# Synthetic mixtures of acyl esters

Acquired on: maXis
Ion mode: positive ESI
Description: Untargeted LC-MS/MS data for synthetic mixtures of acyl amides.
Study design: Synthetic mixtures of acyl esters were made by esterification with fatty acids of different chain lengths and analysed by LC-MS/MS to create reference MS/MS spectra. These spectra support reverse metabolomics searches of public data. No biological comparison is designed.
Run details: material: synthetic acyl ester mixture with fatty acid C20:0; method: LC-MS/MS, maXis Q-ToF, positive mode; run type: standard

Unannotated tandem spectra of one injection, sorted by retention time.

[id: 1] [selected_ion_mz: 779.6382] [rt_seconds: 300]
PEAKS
365.3026, 15
366.3056, 4
377.3015, 5
423.3080, 25
424.3120, 7
437.3238, 100
438.3271, 26
439.3288, 4
//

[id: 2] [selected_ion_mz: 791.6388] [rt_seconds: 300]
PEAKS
377.3021, 46
378.3060, 12
437.3239, 100
438.3271, 24
439.3282, 4
//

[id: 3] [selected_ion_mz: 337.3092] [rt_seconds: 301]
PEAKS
147.1150, 100
149.1305, 41
151.1100, 26
151.1474, 15
161.1303, 66
163.1469, 30
165.1256, 25
175.1462, 44
179.1416, 15
179.1770, 15
189.1614, 27
245.2253, 68
246.2300, 14
263.2356, 41
//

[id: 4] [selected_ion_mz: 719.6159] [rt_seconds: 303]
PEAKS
363.2845, 3
365.3020, 23
366.3052, 6
377.3025, 100
378.3050, 24
//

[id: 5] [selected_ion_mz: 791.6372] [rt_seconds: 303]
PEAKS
363.2812, 4
365.3031, 9
377.3020, 34
378.3048, 7
423.3093, 9
437.3235, 100
438.3269, 24
449.3273, 6
451.3052, 17
451.3381, 22
452.3107, 3
452.3461, 5
//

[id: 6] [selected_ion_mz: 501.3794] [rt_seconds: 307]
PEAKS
149.1327, 8
153.1256, 14
159.0638, 100
160.0664, 11
167.1402, 8
219.2070, 5
265.2495, 7
295.1530, 5
321.2386, 13
345.2383, 4
373.2172, 4
381.2995, 77
382.3013, 24
424.3227, 4
//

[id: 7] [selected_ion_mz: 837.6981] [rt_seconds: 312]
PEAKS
423.3091, 69
424.3090, 11
437.3236, 100
438.3253, 23
439.3331, 5
451.3366, 4
479.3615, 3
523.3591, 4
//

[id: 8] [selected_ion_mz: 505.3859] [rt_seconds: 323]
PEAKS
157.1235, 3
219.0922, 2
237.2209, 4
321.2398, 59
322.2407, 11
503.3598, 2
505.3854, 100
//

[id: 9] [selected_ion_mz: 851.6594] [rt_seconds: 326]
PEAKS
405.3003, 3
437.3232, 100
438.3261, 23
465.3542, 32
466.3595, 29
467.3647, 6
523.3596, 6
//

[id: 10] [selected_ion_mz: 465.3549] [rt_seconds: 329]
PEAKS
223.0961, 5
253.1765, 5
265.2536, 3
279.1253, 3
295.2199, 4
419.2578, 4
462.3448, 7
463.3401, 22
465.3532, 100
//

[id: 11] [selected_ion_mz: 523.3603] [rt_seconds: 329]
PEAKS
153.1257, 9
155.0676, 6
157.1199, 4
219.0953, 5
233.1105, 9
269.1338, 38
270.1362, 5
275.1581, 13
317.2054, 11
391.2805, 35
392.2850, 14
520.4021, 6
521.3789, 8
523.3599, 100
//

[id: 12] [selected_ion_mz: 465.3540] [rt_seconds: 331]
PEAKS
149.1315, 4
193.0854, 5
221.1164, 4
263.1595, 5
463.3357, 12
465.3545, 100
//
